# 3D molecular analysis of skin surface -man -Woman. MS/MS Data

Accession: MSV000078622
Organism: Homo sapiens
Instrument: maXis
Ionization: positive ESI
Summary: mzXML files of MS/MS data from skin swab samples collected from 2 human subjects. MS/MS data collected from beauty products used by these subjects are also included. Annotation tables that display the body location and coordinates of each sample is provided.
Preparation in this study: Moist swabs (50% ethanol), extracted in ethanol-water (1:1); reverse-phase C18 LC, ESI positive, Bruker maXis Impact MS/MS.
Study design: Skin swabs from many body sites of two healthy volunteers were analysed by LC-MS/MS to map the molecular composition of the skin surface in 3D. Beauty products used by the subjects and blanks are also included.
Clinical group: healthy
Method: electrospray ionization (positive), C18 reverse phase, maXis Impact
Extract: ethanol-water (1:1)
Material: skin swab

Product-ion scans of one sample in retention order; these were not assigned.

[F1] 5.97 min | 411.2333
```
107.0473 ... 14
202.1474 ... 17
231.1696 ... 14
251.1633 ... 15
253.1893 ... 15
301.1846 ... 21
302.1933 ... 17
305.2271 ... 14
329.1533 ... 16
331.6714 ... 17
340.1525 ... 17
350.2066 ... 14
355.1742 ... 14
387.1854 ... 14
387.2441 ... 19
389.1107 ... 20
409.1981 ... 14
411.2364 ... 100
```

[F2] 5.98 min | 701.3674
```
161.0634 ... 30
199.1702 ... 29
246.1387 ... 25
290.8719 ... 25
333.2137 ... 29
363.2163 ... 27
377.2244 ... 24
403.2771 ... 25
460.2524 ... 28
461.2863 ... 27
495.1786 ... 36
530.3320 ... 27
584.3569 ... 27
587.2231 ... 28
618.8085 ... 32
668.4194 ... 24
698.3486 ... 25
701.3762 ... 100
```

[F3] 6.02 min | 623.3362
```
185.0565 ... 23
240.1924 ... 21
314.0600 ... 20
325.1147 ... 24
337.1238 ... 27
338.1268 ... 28
435.3883 ... 20
468.1431 ... 20
486.2335 ... 22
487.1424 ... 22
513.2701 ... 20
587.3299 ... 20
601.2697 ... 26
607.3464 ... 36
616.0150 ... 23
620.9400 ... 26
621.3198 ... 27
623.3416 ... 100
```

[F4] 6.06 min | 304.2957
```
91.0531 ... 15
101.9450 ... 9
135.0493 ... 12
163.0726 ... 17
171.0209 ... 13
186.1626 ... 9
212.2411 ... 31
213.2325 ... 13
215.1288 ... 14
216.1488 ... 13
245.1092 ... 6
258.3266 ... 8
265.1367 ... 17
265.8112 ... 7
283.0098 ... 9
289.1771 ... 5
295.0553 ... 15
304.2963 ... 100
```

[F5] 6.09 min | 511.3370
```
193.1490 ... 27
203.1077 ... 29
213.1162 ... 24
232.1206 ... 31
235.1751 ... 32
265.1689 ... 28
288.1760 ... 24
296.2015 ... 24
317.0612 ... 25
333.1880 ... 24
344.1817 ... 29
356.7059 ... 26
398.2563 ... 30
411.2618 ... 29
495.7586 ... 34
508.3569 ... 26
509.7984 ... 35
511.3360 ... 100
```

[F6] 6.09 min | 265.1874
```
173.2115 ... 12
235.1659 ... 24
254.0862 ... 100
263.1237 ... 90
```

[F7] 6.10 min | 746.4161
```
129.0573 ... 53
209.1570 ... 46
239.0982 ... 46
333.1516 ... 47
337.2036 ... 49
376.1579 ... 47
383.2318 ... 47
405.2296 ... 47
413.2419 ... 71
415.2309 ... 50
421.2143 ... 49
485.2719 ... 51
693.3572 ... 47
717.7813 ... 49
718.8215 ... 48
742.4493 ... 51
744.3486 ... 62
744.4401 ... 100
```

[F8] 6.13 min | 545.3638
```
127.1089 ... 14
139.1133 ... 19
191.0663 ... 16
250.9079 ... 14
264.0748 ... 15
337.1028 ... 17
343.1507 ... 15
367.2138 ... 18
395.2516 ... 15
416.7413 ... 21
424.4682 ... 22
431.8938 ... 16
489.3363 ... 16
495.6880 ... 15
509.3405 ... 15
532.1714 ... 15
543.2990 ... 38
545.3597 ... 100
```

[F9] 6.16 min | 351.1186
```
112.9502 ... 6
151.0790 ... 1
167.9686 ... 7
211.8776 ... 5
227.0335 ... 8
237.1973 ... 5
254.8676 ... 6
259.1208 ... 8
301.0826 ... 6
304.0079 ... 6
307.2718 ... 7
311.1602 ... 6
313.2808 ... 6
331.1860 ... 6
332.0523 ... 7
333.2044 ... 3
349.2354 ... 4
351.1177 ... 100
```

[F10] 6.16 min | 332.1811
```
134.1051 ... 22
142.9352 ... 25
147.0694 ... 26
165.0766 ... 27
193.1852 ... 24
223.1605 ... 24
224.1547 ... 24
252.9203 ... 32
274.2362 ... 26
276.1215 ... 33
284.0322 ... 24
288.3589 ... 23
310.1639 ... 29
313.1857 ... 25
313.2668 ... 23
314.2574 ... 28
317.2034 ... 30
332.1852 ... 100
```

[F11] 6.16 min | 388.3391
```
149.0189 ... 15
197.1558 ... 13
237.1022 ... 12
247.1453 ... 11
269.2473 ... 44
270.2495 ... 21
297.2614 ... 12
305.0638 ... 17
318.2109 ... 11
326.2423 ... 13
329.7315 ... 12
332.3135 ... 12
332.7345 ... 15
340.9754 ... 17
353.2827 ... 14
360.6946 ... 15
373.1766 ... 12
388.3396 ... 100
```

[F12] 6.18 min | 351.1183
```
136.0551 ... 10
163.0728 ... 9
176.1422 ... 7
211.2176 ... 8
229.0773 ... 10
231.0668 ... 8
235.0991 ... 8
237.1819 ... 7
252.9994 ... 7
255.1154 ... 9
289.1164 ... 10
309.0711 ... 11
309.1516 ... 9
311.1952 ... 8
313.1927 ... 11
319.2057 ... 11
349.2307 ... 17
351.1194 ... 100
```

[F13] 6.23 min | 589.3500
```
119.0876 ... 51
175.0268 ... 54
194.1133 ... 48
231.1368 ... 47
234.1696 ... 49
246.1392 ... 47
276.1615 ... 67
289.1845 ... 51
291.1917 ... 62
334.2470 ... 62
351.2137 ... 53
429.7424 ... 52
505.2040 ... 58
569.3387 ... 63
581.3500 ... 60
587.4097 ... 83
587.7839 ... 53
589.3522 ... 100
```

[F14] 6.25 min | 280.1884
```
108.0797 ... 13
110.0606 ... 22
134.9987 ... 11
150.0909 ... 23
151.0939 ... 16
194.0815 ... 29
195.0823 ... 36
224.1277 ... 32
245.0786 ... 23
260.0511 ... 17
261.2014 ... 16
265.2637 ... 15
275.1866 ... 11
280.1894 ... 100
```

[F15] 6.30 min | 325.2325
```
109.0686 ... 22
135.0585 ... 35
142.9378 ... 32
178.0809 ... 29
185.1348 ... 23
210.7548 ... 12
223.2019 ... 27
239.8960 ... 9
268.2765 ... 26
285.2762 ... 34
286.2871 ... 20
301.1617 ... 8
303.2932 ... 22
307.2645 ... 34
308.2596 ... 25
323.2345 ... 26
325.2323 ... 100
```

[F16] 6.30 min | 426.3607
```
156.8053 ... 22
183.1389 ... 22
201.1299 ... 22
227.1322 ... 26
237.1878 ... 31
251.1758 ... 22
307.2526 ... 46
309.3008 ... 29
313.1678 ... 26
332.1426 ... 24
332.9883 ... 23
349.1532 ... 25
357.1535 ... 24
358.1472 ... 22
378.2261 ... 37
413.2704 ... 24
424.7019 ... 33
426.3576 ... 100
```

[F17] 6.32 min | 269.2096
```
92.1198 ... 28
95.0871 ... 23
109.0999 ... 23
116.8521 ... 21
123.0798 ... 19
123.1129 ... 33
134.9430 ... 19
193.1160 ... 19
207.2101 ... 24
217.2007 ... 22
233.2228 ... 20
253.2210 ... 26
264.9942 ... 16
267.1537 ... 54
269.2075 ... 100
```

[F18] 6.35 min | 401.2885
```
96.0639 ... 45
109.0272 ... 30
136.9224 ... 26
145.0489 ... 33
173.1306 ... 27
179.0039 ... 30
189.1701 ... 24
209.0508 ... 33
214.8517 ... 37
239.2308 ... 53
259.1591 ... 22
283.2658 ... 45
315.1931 ... 26
329.1571 ... 23
355.6996 ... 40
392.0492 ... 36
399.1749 ... 33
401.2897 ... 100
```

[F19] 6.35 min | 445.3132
```
97.1006 ... 39
119.0853 ... 25
160.1302 ... 30
164.0808 ... 24
229.0773 ... 21
255.1631 ... 27
285.1502 ... 24
294.1877 ... 21
307.0799 ... 21
376.2278 ... 26
383.1154 ... 29
387.1151 ... 25
407.1756 ... 23
415.1949 ... 28
429.3375 ... 29
436.6972 ... 31
443.1804 ... 24
445.3147 ... 100
```

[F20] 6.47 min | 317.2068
```
90.9487 ... 12
106.0386 ... 14
123.1173 ... 17
124.1198 ... 17
142.9018 ... 21
149.0552 ... 16
149.0892 ... 17
150.0653 ... 16
167.0849 ... 17
177.1287 ... 16
239.2412 ... 12
276.0286 ... 12
277.1805 ... 14
284.0688 ... 4
288.2032 ... 5
296.1537 ... 16
317.2090 ... 100
```

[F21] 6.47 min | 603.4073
```
109.0998 ... 32
123.0511 ... 45
151.1131 ... 46
161.1315 ... 38
194.9929 ... 45
261.1069 ... 64
337.3756 ... 50
365.1359 ... 83
365.1723 ... 35
366.1394 ... 100
378.1565 ... 42
399.0116 ... 34
441.2631 ... 51
446.2735 ... 43
524.4036 ... 34
601.3225 ... 89
601.3862 ... 34
603.4075 ... 75
```

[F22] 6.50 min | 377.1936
```
129.0550 ... 9
145.1039 ... 11
153.0054 ... 6
163.0726 ... 9
171.1823 ... 9
186.0377 ... 6
193.0163 ... 9
245.1777 ... 9
282.2702 ... 9
297.2392 ... 100
297.7691 ... 6
298.2341 ... 11
299.7369 ... 3
310.0444 ... 12
336.1775 ... 6
339.6899 ... 4
355.1927 ... 8
375.2630 ... 6
```

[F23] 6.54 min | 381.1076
```
82.0461 ... 6
108.1312 ... 27
158.1040 ... 21
219.9873 ... 22
223.1960 ... 20
251.9999 ... 7
271.9730 ... 6
295.1305 ... 18
303.1962 ... 27
310.0479 ... 23
340.2001 ... 23
356.0261 ... 16
365.8192 ... 15
370.7196 ... 31
379.1576 ... 27
379.2526 ... 20
379.2878 ... 24
381.1047 ... 100
```

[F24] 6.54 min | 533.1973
```
104.9674 ... 4
105.0334 ... 7
163.0767 ... 11
165.0791 ... 4
196.2150 ... 4
220.0729 ... 5
295.0879 ... 4
297.2336 ... 4
362.1267 ... 100
363.1289 ... 16
364.1310 ... 7
364.2145 ... 5
381.0993 ... 5
381.1620 ... 5
399.1866 ... 4
400.1734 ... 4
503.1336 ... 6
504.1462 ... 4
```

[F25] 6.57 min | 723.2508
```
169.1390 ... 6
184.0856 ... 10
242.0867 ... 6
259.0500 ... 7
272.9290 ... 6
287.1297 ... 6
314.7478 ... 6
341.2692 ... 7
365.1465 ... 14
366.1415 ... 7
381.0566 ... 6
381.1093 ... 100
382.1159 ... 40
383.1123 ... 9
467.3470 ... 7
488.3110 ... 6
705.4269 ... 8
711.3759 ... 6
```

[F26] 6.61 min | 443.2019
```
109.1166 ... 7
119.1396 ... 7
133.0848 ... 6
135.0078 ... 7
142.9386 ... 7
142.9566 ... 9
195.1182 ... 7
211.1453 ... 6
261.1013 ... 8
261.7739 ... 8
307.2683 ... 6
324.3792 ... 6
352.3181 ... 7
363.2564 ... 6
363.3155 ... 17
402.1749 ... 6
441.3345 ... 6
443.2037 ... 100
```

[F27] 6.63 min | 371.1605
```
120.9495 ... 14
129.0959 ... 14
150.0630 ... 16
200.2081 ... 12
201.1414 ... 13
310.3216 ... 12
327.1906 ... 14
328.2225 ... 11
329.1891 ... 12
333.1375 ... 10
334.2683 ... 18
346.2013 ... 10
351.1423 ... 11
352.3256 ... 11
357.8538 ... 13
369.1639 ... 11
369.2574 ... 10
371.1600 ... 100
```

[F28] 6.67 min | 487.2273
```
149.1307 ... 10
173.0965 ... 8
207.0327 ... 11
215.1144 ... 8
227.9852 ... 9
228.8936 ... 8
270.1873 ... 9
319.2255 ... 11
350.4303 ... 9
385.2885 ... 8
407.3364 ... 8
446.2094 ... 10
467.1142 ... 9
468.3152 ... 8
469.1296 ... 9
469.3365 ... 12
469.8152 ... 10
487.2327 ... 100
```

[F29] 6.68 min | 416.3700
```
108.9524 ... 8
120.0101 ... 10
154.9269 ... 7
297.2784 ... 38
298.2850 ... 17
299.2825 ... 7
333.1379 ... 8
334.1483 ... 6
351.1404 ... 6
355.2306 ... 8
369.1562 ... 10
370.1697 ... 7
382.2278 ... 8
397.2746 ... 6
414.2141 ... 7
414.2627 ... 9
414.3559 ... 6
416.3724 ... 100
```

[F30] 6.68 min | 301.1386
```
121.0087 ... 18
137.0087 ... 16
196.1817 ... 18
203.0853 ... 16
220.0908 ... 16
225.2227 ... 16
245.0769 ... 14
246.0795 ... 17
261.1849 ... 13
281.1948 ... 11
282.1635 ... 20
285.1704 ... 7
299.0932 ... 11
301.1400 ... 100
```

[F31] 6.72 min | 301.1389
```
93.8607 ... 27
109.0668 ... 12
109.1063 ... 29
110.1023 ... 35
110.9770 ... 22
112.0805 ... 18
135.0704 ... 40
181.1944 ... 20
195.1657 ... 21
245.1845 ... 26
247.9567 ... 9
265.0951 ... 21
299.0143 ... 23
299.3483 ... 35
301.1383 ... 100
```

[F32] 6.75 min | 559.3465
```
137.9258 ... 49
171.0940 ... 61
179.1346 ... 57
216.1814 ... 52
227.1229 ... 59
291.1508 ... 68
323.2083 ... 52
357.2783 ... 57
359.8600 ... 75
367.3326 ... 51
369.1812 ... 57
371.2389 ... 100
397.2226 ... 58
416.2283 ... 52
493.4049 ... 52
541.3354 ... 75
542.3279 ... 59
542.3733 ... 57
```

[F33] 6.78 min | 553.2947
```
80.0964 ... 7
173.0102 ... 9
227.1295 ... 8
274.9453 ... 8
277.2040 ... 8
287.8555 ... 12
339.2466 ... 10
347.2409 ... 8
391.2970 ... 9
418.0876 ... 7
431.2244 ... 8
460.2100 ... 8
473.3412 ... 100
474.3426 ... 24
475.3577 ... 8
528.6195 ... 9
551.3504 ... 27
551.4625 ... 8
```

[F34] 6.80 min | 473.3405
```
102.0918 ... 19
199.9941 ... 18
229.0683 ... 19
242.8617 ... 15
254.1436 ... 17
270.9861 ... 17
280.0378 ... 16
323.1901 ... 16
342.2187 ... 17
391.8758 ... 21
425.3054 ... 19
428.3194 ... 16
454.3025 ... 17
463.8249 ... 16
470.2251 ... 18
471.2726 ... 40
471.3287 ... 21
473.3408 ... 100
```

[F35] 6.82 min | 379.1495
```
167.0488 ... 8
182.0443 ... 6
185.9481 ... 11
230.1569 ... 7
249.1140 ... 4
249.8496 ... 9
259.3096 ... 7
266.1296 ... 5
319.3015 ... 5
326.1486 ... 4
327.3682 ... 5
333.0719 ... 7
340.0643 ... 5
360.2975 ... 6
364.2980 ... 6
377.2378 ... 6
377.2830 ... 5
379.1490 ... 100
```

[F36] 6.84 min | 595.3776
```
141.8902 ... 6
142.0562 ... 6
155.0657 ... 8
200.1124 ... 6
235.1693 ... 9
250.8892 ... 6
301.2173 ... 7
331.1700 ... 10
365.1309 ... 6
366.0366 ... 9
387.0839 ... 6
495.4030 ... 6
510.1498 ... 6
510.2753 ... 12
517.3662 ... 25
518.3727 ... 14
593.3676 ... 7
595.3840 ... 100
```

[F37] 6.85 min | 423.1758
```
221.7683 ... 18
265.2147 ... 16
281.1882 ... 17
291.1948 ... 14
301.1345 ... 19
316.2258 ... 16
339.8958 ... 15
346.9554 ... 14
355.2082 ... 16
367.7407 ... 21
387.1818 ... 22
402.7500 ... 16
404.2932 ... 18
405.2817 ... 17
407.2923 ... 18
411.0526 ... 16
420.2752 ... 23
423.1739 ... 100
```

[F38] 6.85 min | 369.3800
```
104.9879 ... 13
110.0980 ... 2
116.0661 ... 17
124.0467 ... 10
200.0730 ... 3
209.0912 ... 15
232.8068 ... 10
316.2258 ... 14
318.7437 ... 16
324.3262 ... 5
328.2046 ... 11
338.9498 ... 10
349.3061 ... 12
351.2841 ... 9
362.1893 ... 13
367.1352 ... 7
367.2419 ... 15
369.3820 ... 100
```

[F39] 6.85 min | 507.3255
```
112.0509 ... 8
207.1100 ... 7
217.1422 ... 7
246.0358 ... 8
298.2437 ... 8
327.2065 ... 8
338.0526 ... 7
352.1837 ... 7
378.2304 ... 7
389.2131 ... 11
421.2190 ... 15
454.4597 ... 8
464.9960 ... 7
475.3061 ... 7
483.2973 ... 9
490.3588 ... 7
497.5292 ... 7
507.3279 ... 100
```

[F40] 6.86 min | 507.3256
```
81.0683 ... 5
88.0248 ... 6
147.1177 ... 5
185.0618 ... 5
188.1013 ... 5
227.1367 ... 6
229.1315 ... 7
245.1343 ... 7
253.1451 ... 5
389.9004 ... 7
417.2292 ... 7
421.2294 ... 6
428.2988 ... 6
428.3688 ... 6
475.2492 ... 5
476.2477 ... 6
504.9661 ... 6
507.3252 ... 100
```

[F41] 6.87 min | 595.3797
```
149.0577 ... 14
150.0654 ... 13
169.0563 ... 12
200.0983 ... 14
301.2725 ... 12
323.6554 ... 11
351.2392 ... 11
375.2093 ... 13
449.2218 ... 11
509.2666 ... 12
527.1696 ... 10
527.4210 ... 11
563.3649 ... 12
571.8480 ... 10
591.6302 ... 16
592.3421 ... 11
593.5731 ... 13
595.3865 ... 100
```

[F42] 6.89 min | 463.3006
```
109.0999 ... 4
141.0899 ... 5
141.8925 ... 4
186.0867 ... 5
188.1095 ... 4
232.1391 ... 4
269.7687 ... 4
306.9300 ... 4
362.2196 ... 5
394.2277 ... 4
424.2575 ... 4
424.7885 ... 6
431.2243 ... 6
452.2433 ... 5
455.3256 ... 4
460.3509 ... 5
461.2888 ... 4
463.3023 ... 100
```

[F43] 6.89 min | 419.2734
```
99.0421 ... 7
219.1234 ... 6
285.1604 ... 7
293.1384 ... 6
294.1468 ... 6
312.2987 ... 5
330.3933 ... 7
355.8762 ... 6
364.1844 ... 8
374.9011 ... 9
376.3167 ... 6
380.2384 ... 11
400.3609 ... 6
405.2863 ... 7
416.3787 ... 14
417.2865 ... 6
417.3777 ... 12
419.2738 ... 100
```

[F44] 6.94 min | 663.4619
```
85.0956 ... 8
107.9680 ... 8
171.1385 ... 7
207.1304 ... 7
231.1338 ... 8
249.1901 ... 7
253.0886 ... 8
261.1211 ... 9
423.2114 ... 8
427.3240 ... 7
456.2697 ... 8
557.3448 ... 8
577.3693 ... 8
609.4632 ... 8
646.4369 ... 8
660.5764 ... 8
661.4335 ... 8
663.4647 ... 100
```

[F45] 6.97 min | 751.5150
```
117.0740 ... 7
239.0772 ... 8
287.1775 ... 7
303.2280 ... 6
309.1940 ... 9
312.2991 ... 7
371.6598 ... 6
399.2192 ... 6
430.3738 ... 7
586.1058 ... 7
611.7744 ... 7
633.2962 ... 7
635.2762 ... 6
670.4135 ... 6
672.1307 ... 6
742.3568 ... 6
745.3500 ... 6
751.5126 ... 100
```

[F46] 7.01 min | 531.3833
```
80.0536 ... 6
95.0891 ... 8
210.1141 ... 7
255.2268 ... 8
271.1828 ... 9
277.1742 ... 8
335.2479 ... 7
341.2343 ... 6
370.3241 ... 6
385.1658 ... 6
385.2065 ... 7
416.7294 ... 7
454.0821 ... 6
476.7519 ... 6
490.6893 ... 6
497.3200 ... 8
501.3723 ... 6
531.3844 ... 100
```

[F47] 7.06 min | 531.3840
```
245.1377 ... 6
252.9332 ... 8
267.1731 ... 6
282.2541 ... 5
284.3143 ... 5
326.7785 ... 5
349.1464 ... 5
409.1867 ... 5
415.1792 ... 6
439.2552 ... 6
454.7953 ... 6
491.4308 ... 5
492.3401 ... 5
493.3254 ... 5
523.1110 ... 6
529.3066 ... 5
529.3408 ... 5
531.3884 ... 100
```

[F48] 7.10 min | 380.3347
```
89.9117 ... 12
134.1790 ... 13
142.9949 ... 12
177.1092 ... 12
182.9939 ... 13
195.1259 ... 25
208.0078 ... 13
213.2202 ... 21
239.9737 ... 12
259.2429 ... 13
304.7410 ... 15
322.2038 ... 13
324.1861 ... 13
348.2063 ... 12
363.3103 ... 100
364.3171 ... 19
365.2980 ... 12
378.2231 ... 12
```

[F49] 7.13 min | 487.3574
```
121.0963 ... 10
219.1735 ... 8
229.1226 ... 9
252.1328 ... 10
291.1778 ... 9
299.2137 ... 10
313.2879 ... 8
331.7115 ... 8
354.3759 ... 8
373.7459 ... 8
377.1836 ... 14
406.0560 ... 13
430.7657 ... 10
432.1838 ... 10
447.0858 ... 9
453.2949 ... 9
485.2946 ... 10
487.3588 ... 100
```

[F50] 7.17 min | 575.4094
```
97.1046 ... 8
178.8736 ... 7
249.1081 ... 8
272.1474 ... 8
289.1437 ... 7
393.1972 ... 7
394.3149 ... 6
425.4700 ... 9
449.9735 ... 12
458.8535 ... 8
494.2674 ... 6
532.3651 ... 7
552.6600 ... 7
553.9802 ... 7
573.2628 ... 7
573.3217 ... 8
573.4155 ... 11
575.4102 ... 100
```

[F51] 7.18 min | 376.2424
```
129.9613 ... 20
135.0565 ... 20
183.1257 ... 24
195.1295 ... 14
227.0517 ... 16
252.8446 ... 21
254.1501 ... 15
262.9992 ... 15
279.9182 ... 18
281.0582 ... 14
291.8100 ... 21
297.2204 ... 16
315.9747 ... 17
336.7951 ... 11
349.9724 ... 14
354.7172 ... 20
357.7336 ... 24
376.2431 ... 100
```

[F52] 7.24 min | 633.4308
```
133.0952 ... 82
135.1212 ... 79
157.0573 ... 82
309.1238 ... 73
315.2886 ... 73
338.9315 ... 65
345.1153 ... 65
428.2990 ... 68
429.3665 ... 69
430.9228 ... 71
447.3089 ... 71
453.3827 ... 87
513.3647 ... 69
567.9854 ... 100
574.4404 ... 68
615.4468 ... 66
631.3287 ... 73
631.4838 ... 66
```

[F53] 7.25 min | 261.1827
```
119.0853 ... 93
132.0959 ... 100
151.0766 ... 98
215.1174 ... 85
259.1176 ... 65
259.1753 ... 98
```

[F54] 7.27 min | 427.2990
```
164.1522 ... 65
169.0874 ... 57
208.9559 ... 44
229.0352 ... 44
239.0062 ... 52
259.2617 ... 61
288.8762 ... 53
297.1790 ... 53
300.2578 ... 62
319.1773 ... 49
366.2040 ... 57
374.0768 ... 44
383.2012 ... 44
386.1853 ... 49
407.3287 ... 100
420.7737 ... 57
425.2119 ... 77
425.3059 ... 54
```

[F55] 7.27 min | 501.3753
```
168.9321 ... 17
197.1083 ... 26
205.2010 ... 17
226.9580 ... 20
249.1362 ... 19
287.0388 ... 16
313.2667 ... 19
314.2715 ... 20
333.2066 ... 17
339.2539 ... 22
387.1738 ... 16
397.1693 ... 17
407.0311 ... 21
415.2234 ... 23
453.7809 ... 17
457.3579 ... 20
483.3766 ... 18
501.3769 ... 100
```

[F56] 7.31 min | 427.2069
```
82.9754 ... 11
111.0818 ... 15
126.9453 ... 11
128.9806 ... 12
136.1341 ... 11
142.9388 ... 14
158.0867 ... 15
191.0610 ... 15
218.1993 ... 12
273.0806 ... 12
281.1481 ... 13
347.2520 ... 11
387.2405 ... 12
409.3353 ... 15
412.3691 ... 12
425.2174 ... 53
425.2850 ... 12
427.2112 ... 100
```

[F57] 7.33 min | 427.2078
```
99.0757 ... 8
142.9377 ... 10
147.0741 ... 7
150.0507 ... 7
158.9987 ... 7
161.0886 ... 8
210.1341 ... 6
226.9524 ... 6
369.1425 ... 6
382.3326 ... 6
383.1892 ... 9
383.7271 ... 7
402.8974 ... 6
407.3481 ... 6
423.7182 ... 6
424.9399 ... 6
425.2177 ... 16
427.2108 ... 100
```

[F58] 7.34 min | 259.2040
```
105.0697 ... 81
131.0889 ... 74
175.1146 ... 100
235.2943 ... 26
242.2230 ... 49
257.1571 ... 63
257.2497 ... 75
```

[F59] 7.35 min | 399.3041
```
123.1107 ... 8
128.0576 ... 7
135.1164 ... 7
219.2087 ... 8
227.1413 ... 7
246.8949 ... 8
267.8628 ... 7
303.2828 ... 8
322.3461 ... 8
332.9557 ... 8
341.2398 ... 11
357.7181 ... 7
378.2417 ... 10
383.3607 ... 8
397.2230 ... 7
397.2801 ... 7
397.3436 ... 8
399.3067 ... 100
```

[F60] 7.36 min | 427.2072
```
95.0871 ... 18
142.9375 ... 18
153.1310 ... 15
172.0819 ... 29
199.2516 ... 17
235.1447 ... 21
257.2146 ... 16
311.2917 ... 21
318.8145 ... 19
375.1590 ... 15
383.2009 ... 16
407.3562 ... 15
408.2042 ... 20
408.3892 ... 25
409.3470 ... 16
411.3226 ... 19
425.2091 ... 22
427.2099 ... 100
```

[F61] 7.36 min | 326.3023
```
91.0550 ... 89
111.0418 ... 70
149.0601 ... 85
163.1108 ... 77
163.1464 ... 89
167.1389 ... 89
173.0860 ... 74
217.0804 ... 70
247.2296 ... 62
265.2469 ... 64
273.2547 ... 92
275.2772 ... 100
285.2848 ... 81
286.2805 ... 70
296.0133 ... 74
307.2558 ... 72
309.2740 ... 70
317.7706 ... 91
```

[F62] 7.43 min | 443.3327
```
95.0967 ... 6
107.0823 ... 5
197.0830 ... 7
235.1752 ... 5
242.1982 ... 5
271.7925 ... 8
301.1963 ... 5
304.0702 ... 6
315.2211 ... 5
329.0522 ... 5
353.2599 ... 6
398.3321 ... 6
403.1811 ... 6
410.2657 ... 5
411.3508 ... 5
412.3000 ... 5
421.1854 ... 6
443.3338 ... 100
```

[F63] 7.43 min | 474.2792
```
140.9646 ... 28
143.0851 ... 22
174.0798 ... 21
189.1727 ... 27
251.0529 ... 21
327.1234 ... 21
333.3589 ... 24
402.3303 ... 20
409.1998 ... 31
439.3546 ... 24
451.2022 ... 20
459.8852 ... 20
471.2316 ... 31
471.3131 ... 27
472.2325 ... 27
472.3146 ... 33
472.3306 ... 28
474.2810 ... 100
```

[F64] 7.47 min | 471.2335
```
142.9398 ... 9
149.0188 ... 9
166.0882 ... 12
172.1237 ... 7
184.1180 ... 7
213.1513 ... 9
223.1485 ... 9
259.9286 ... 7
294.2798 ... 9
345.0707 ... 8
349.1831 ... 10
367.2941 ... 8
370.2486 ... 8
372.0738 ... 7
376.9500 ... 10
453.3654 ... 8
469.2243 ... 7
471.2353 ... 100
```

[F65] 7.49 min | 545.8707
```
95.9644 ... 42
122.1014 ... 38
125.0952 ... 37
157.1071 ... 38
199.1225 ... 51
211.1163 ... 38
219.0585 ... 33
300.2611 ... 38
302.1748 ... 44
393.2323 ... 38
406.2484 ... 41
509.4305 ... 45
529.5303 ... 45
542.4784 ... 51
542.6268 ... 39
543.3699 ... 38
544.3549 ... 40
545.8772 ... 100
```

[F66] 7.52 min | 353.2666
```
97.0457 ... 49
113.0560 ... 52
187.1390 ... 41
196.1343 ... 33
225.1690 ... 56
251.2803 ... 55
285.8431 ... 19
310.2761 ... 40
313.2968 ... 61
314.2963 ... 35
327.9955 ... 20
331.2950 ... 67
332.3063 ... 32
343.9368 ... 16
351.1685 ... 34
351.2058 ... 39
351.2692 ... 35
353.2618 ... 100
```

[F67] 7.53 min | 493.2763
```
85.9219 ... 10
131.0891 ... 10
157.0050 ... 11
210.1141 ... 14
217.1979 ... 13
236.1379 ... 14
266.1101 ... 13
337.1237 ... 10
387.9145 ... 12
395.3271 ... 10
413.3222 ... 100
414.3238 ... 46
415.3319 ... 12
457.3751 ... 11
461.3080 ... 11
490.2751 ... 12
490.3397 ... 13
490.8129 ... 12
```

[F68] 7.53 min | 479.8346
```
109.1000 ... 22
133.9853 ... 27
177.1050 ... 23
232.1331 ... 26
277.1610 ... 29
297.7386 ... 23
320.0421 ... 28
334.6615 ... 26
367.1902 ... 30
379.1910 ... 22
460.3424 ... 23
465.8161 ... 25
468.8427 ... 27
471.3207 ... 100
471.8216 ... 26
477.2562 ... 39
477.2851 ... 23
477.3150 ... 32
```

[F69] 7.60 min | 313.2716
```
105.0349 ... 11
105.0695 ... 11
117.0676 ... 10
135.0454 ... 14
136.0493 ... 18
139.1159 ... 13
161.0981 ... 22
163.1823 ... 9
213.9980 ... 9
233.0044 ... 8
239.2387 ... 8
240.2327 ... 10
252.7908 ... 16
257.2501 ... 23
258.2567 ... 4
311.1626 ... 28
311.2505 ... 14
313.2742 ... 100
```

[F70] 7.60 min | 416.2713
```
135.1167 ... 16
141.0546 ... 15
211.1426 ... 16
266.0811 ... 15
295.2012 ... 15
304.2632 ... 15
326.3038 ... 21
329.2550 ... 18
339.2873 ... 17
368.8411 ... 18
389.2174 ... 15
401.3177 ... 20
405.2707 ... 17
413.7651 ... 19
413.8015 ... 20
414.2212 ... 17
414.2997 ... 16
416.2727 ... 100
```

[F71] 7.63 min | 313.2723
```
105.0409 ... 30
111.1196 ... 35
125.1309 ... 22
135.0425 ... 34
161.0939 ... 26
162.0983 ... 40
173.1595 ... 30
175.9178 ... 37
199.0328 ... 49
203.0428 ... 25
255.1633 ... 41
282.2472 ... 31
295.2711 ... 27
296.3117 ... 27
310.1500 ... 28
311.1636 ... 27
311.1954 ... 27
313.2740 ... 100
```

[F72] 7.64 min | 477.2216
```
185.0944 ... 18
190.1186 ... 15
268.3258 ... 18
279.0696 ... 16
280.0646 ... 18
283.2680 ... 20
301.9571 ... 18
339.1477 ... 16
368.1684 ... 16
379.2879 ... 26
413.2953 ... 16
421.2354 ... 17
457.3624 ... 18
462.3261 ... 16
474.3237 ... 18
474.8255 ... 20
475.3185 ... 32
477.2225 ... 100
```

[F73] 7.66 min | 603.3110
```
119.0898 ... 7
125.0219 ... 7
134.8369 ... 9
160.1581 ... 6
265.1599 ... 6
285.2750 ... 8
365.1487 ... 9
436.3148 ... 8
461.2914 ... 8
483.3587 ... 17
525.8277 ... 8
567.3314 ... 7
577.6749 ... 11
600.3577 ... 7
600.4553 ... 7
600.5431 ... 8
601.7191 ... 10
603.3140 ... 100
```

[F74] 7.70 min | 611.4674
```
120.0167 ... 69
133.0871 ... 66
175.0924 ... 69
218.1551 ... 68
221.1403 ... 69
234.1083 ... 63
276.1544 ... 72
288.8017 ... 65
293.1747 ... 65
323.2545 ... 66
414.3720 ... 72
418.2829 ... 87
450.6700 ... 68
475.2710 ... 78
508.5594 ... 68
522.5552 ... 81
569.3710 ... 63
611.4745 ... 100
```
